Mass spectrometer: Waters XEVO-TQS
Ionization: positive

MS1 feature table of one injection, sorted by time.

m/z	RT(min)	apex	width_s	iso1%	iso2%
537.485	10.85	2.4e7	117	-	-
612.697	10.85	2.3e7	188	-	-
537.869	10.85	2.0e7	110	-	-
536.461	10.87	3.1e7	160	-	-
537.998	10.87	1.9e7	122	-	-
402.419	10.87	1.8e7	26	-	-
402.291	10.87	1.6e7	15	-	-
536.525	10.88	3.0e7	164	-	-
536.781	10.88	2.8e7	164	-	-
537.805	10.92	2.1e7	113	-	-
613.017	10.99	2.4e7	176	-	-
613.081	10.99	2.1e7	158	-	-
613.145	10.99	2.1e7	155	-	-
268.114	10.99	1.6e7	35	-	-
535.437	11.01	2.6e7	178	-	-
570.003	11.01	1.7e7	59	-	-
334.756	11.01	1.6e7	6	-	-
535.501	11.03	3.5e7	162	-	-
536.973	11.03	2.9e7	156	-	-
537.037	11.04	2.8e7	145	-	-
537.613	11.04	2.1e7	107	-	-
538.061	11.04	2.0e7	101	-	-
834.674	11.08	1.7e7	17	-	-
536.909	11.10	2.7e7	169	-	-
537.101	11.11	2.8e7	174	-	-
537.742	11.11	2.1e7	115	-	-
538.190	11.11	2.0e7	98	-	-
516.746	11.11	1.7e7	10	-	-
536.845	11.13	2.7e7	150	-	-
538.254	11.17	1.8e7	13	-	-
538.318	11.17	1.5e7	6	-	-
570.899	11.17	1.5e7	11	-	-
571.219	11.17	1.5e7	10	-	-
613.273	11.20	1.8e7	103	-	-
402.163	11.22	1.5e7	5	-	-
687.331	11.27	1.7e7	29	-	-
326.433	11.27	1.7e7	7	-	-
268.242	11.27	1.5e7	21	-	-
541.902	11.29	1.6e7	29	-	-
268.178	11.31	1.6e7	20	-	-
613.209	11.34	2.0e7	122	-	-
609.305	11.34	1.5e7	16	-	-
402.291	11.38	1.7e7	10	-	-
334.756	11.41	1.7e7	22	-	-
326.369	11.41	1.4e7	15	-	-
538.254	11.43	1.6e7	20	-	-
326.241	11.45	1.5e7	10	-	-
834.738	11.45	1.5e7	11	-	-
516.746	11.47	1.6e7	11	-	-
268.306	11.47	1.5e7	58	-	-
537.229	11.48	2.4e7	159	-	-
538.126	11.50	1.9e7	108	-	-
613.337	11.52	1.5e7	21	-	-
460.608	11.54	1.8e7	14	-	-
402.419	11.54	1.6e7	14	-	-
570.835	11.54	1.5e7	33	-	-
542.670	11.63	1.7e7	19	-	-
570.771	11.63	1.5e7	23	-	-
326.305	11.64	1.6e7	19	-	-
402.355	11.68	1.6e7	17	-	-
387.760	11.75	1.6e7	29	-	-
761.003	11.75	1.3e7	13	-	-
460.608	11.77	1.5e7	12	-	-
268.242	11.77	1.5e7	5	-	-
538.254	11.77	1.3e7	5	-	-
834.482	11.78	1.4e7	12	-	-
460.672	11.78	1.3e7	8	-	-
402.483	11.84	1.6e7	13	-	-
687.267	11.84	1.4e7	6	-	-
613.337	11.84	1.3e7	8	-	-
760.747	11.87	1.5e7	7	-	-
542.670	11.93	1.4e7	44	-	-
268.050	11.93	1.3e7	11	-	-
538.254	11.94	1.5e7	11	-	-
834.482	11.94	1.4e7	7	-	-
326.177	11.98	1.5e7	13	-	-
760.875	11.98	1.4e7	13	-	-
488.005	11.98	1.4e7	8	-	-
570.771	12.00	1.6e7	35	-	-
326.241	12.01	1.5e7	30	-	-
571.219	12.01	1.2e7	11	-	-
402.483	12.05	1.3e7	13	-	-
268.306	12.23	1.5e7	7	-	-
268.242	12.23	1.5e7	65	-	-
834.482	12.28	1.6e7	13	-	-
570.835	12.30	1.4e7	10	-	-
687.203	12.30	1.4e7	10	-	-
760.875	12.31	1.4e7	7	-	-
268.114	12.33	1.4e7	48	-	-
267.986	12.33	1.4e7	10	-	-
268.434	12.33	1.3e7	19	-	-
268.050	12.35	1.5e7	16	-	-
537.357	12.35	1.3e7	7	-	-
326.369	12.37	1.5e7	16	-	-
362.794	12.37	1.4e7	8	-	-
326.177	12.38	1.4e7	29	-	-
402.483	12.38	1.3e7	7	-	-
760.747	12.54	1.5e7	37	-	-
570.771	12.54	1.5e7	11	-	-
569.939	12.56	1.4e7	17	-	-
